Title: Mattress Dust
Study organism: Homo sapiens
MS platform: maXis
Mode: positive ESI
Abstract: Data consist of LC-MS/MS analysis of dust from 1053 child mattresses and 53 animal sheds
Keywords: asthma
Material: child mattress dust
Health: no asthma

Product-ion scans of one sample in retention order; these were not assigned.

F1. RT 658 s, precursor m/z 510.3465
m/z:510.346; RelativeIntensity:1.00
m/z:481.263; RelativeIntensity:0.07
m/z:421.246; RelativeIntensity:0.04
m/z:221.141; RelativeIntensity:0.05
m/z:177.114; RelativeIntensity:0.08
m/z:144.077; RelativeIntensity:0.05
m/z:133.087; RelativeIntensity:0.10

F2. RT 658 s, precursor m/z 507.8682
m/z:481.260; RelativeIntensity:0.47
m/z:421.237; RelativeIntensity:0.26
m/z:377.211; RelativeIntensity:0.32
m/z:177.114; RelativeIntensity:0.30
m/z:144.077; RelativeIntensity:1.00
m/z:133.088; RelativeIntensity:0.60

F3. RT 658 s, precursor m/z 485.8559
m/z:483.375; RelativeIntensity:0.20
m/z:482.272; RelativeIntensity:0.26
m/z:481.259; RelativeIntensity:0.86
m/z:437.240; RelativeIntensity:0.35
m/z:427.308; RelativeIntensity:0.22
m/z:421.235; RelativeIntensity:0.20
m/z:419.225; RelativeIntensity:0.18
m/z:413.286; RelativeIntensity:0.21
m/z:377.215; RelativeIntensity:0.47
m/z:333.190; RelativeIntensity:0.30
m/z:221.140; RelativeIntensity:0.22
m/z:178.116; RelativeIntensity:0.24
m/z:177.112; RelativeIntensity:0.87
m/z:166.094; RelativeIntensity:0.43
m/z:144.079; RelativeIntensity:0.52
m/z:133.087; RelativeIntensity:1.00

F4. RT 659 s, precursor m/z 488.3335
m/z:488.332; RelativeIntensity:1.00
m/z:482.255; RelativeIntensity:0.06
m/z:481.266; RelativeIntensity:0.13
m/z:361.195; RelativeIntensity:0.05
m/z:221.136; RelativeIntensity:0.07
m/z:177.110; RelativeIntensity:0.08
m/z:166.089; RelativeIntensity:0.06
m/z:144.077; RelativeIntensity:0.10
m/z:133.087; RelativeIntensity:0.11

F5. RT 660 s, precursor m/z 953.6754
m/z:953.676; RelativeIntensity:1.00
m/z:178.116; RelativeIntensity:0.02
m/z:177.110; RelativeIntensity:0.03

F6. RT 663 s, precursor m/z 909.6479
m/z:909.648; RelativeIntensity:1.00

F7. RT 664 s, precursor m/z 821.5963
m/z:821.596; RelativeIntensity:1.00
m/z:817.639; RelativeIntensity:0.01

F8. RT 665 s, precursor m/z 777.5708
m/z:777.570; RelativeIntensity:1.00

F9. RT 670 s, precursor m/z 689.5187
m/z:689.518; RelativeIntensity:1.00
m/z:687.496; RelativeIntensity:0.01

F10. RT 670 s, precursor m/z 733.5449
m/z:733.543; RelativeIntensity:1.00
m/z:133.086; RelativeIntensity:0.01

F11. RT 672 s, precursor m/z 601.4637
m/z:601.467; RelativeIntensity:1.00
m/z:298.282; RelativeIntensity:0.02

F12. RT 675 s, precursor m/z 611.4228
m/z:611.422; RelativeIntensity:1.00
m/z:283.262; RelativeIntensity:0.14
m/z:255.233; RelativeIntensity:0.19
m/z:173.154; RelativeIntensity:0.07
